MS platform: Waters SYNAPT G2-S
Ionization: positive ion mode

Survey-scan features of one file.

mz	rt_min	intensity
119.0892	6.84	6.6e2
553.3171	6.84	5.9e2
102.9685	6.84	3.8e2
840.6217	6.84	2.7e2
191.1366	6.92	5.9e2
788.6110	6.92	5.7e2
257.1972	6.92	4.7e2
251.0461	6.92	4.3e2
551.6261	6.98	9.4e2
214.0384	6.98	8.5e2
383.2517	6.98	6.8e2
423.2191	6.98	5.3e2
277.1922	7.06	6.5e2
477.2990	7.06	4.3e2
182.1903	7.12	1.2e3
272.1977	7.12	1.1e3
702.4035	7.12	9.4e2
349.1848	7.12	8.2e2
184.1813	7.12	8.2e2
395.1670	7.12	7.3e2
250.0929	7.12	7.1e2
210.1572	7.12	6.7e2
322.0921	7.12	6.7e2
207.0321	7.12	6.6e2
541.2608	7.12	6.4e2
430.0886	7.12	6.4e2
759.5718	7.12	5.7e2
206.1541	7.12	5.5e2
832.6902	7.12	5.5e2
264.1966	7.12	5.1e2
577.3730	7.12	5.1e2
615.4029	7.12	5.1e2
221.0839	7.12	5.0e2
143.1180	7.12	5.0e2
761.6034	7.12	4.9e2
696.4361	7.12	4.2e2
789.6333	7.20	1.2e3
306.3058	7.20	8.7e2
533.3419	7.20	7.3e2
305.1842	7.20	7.2e2
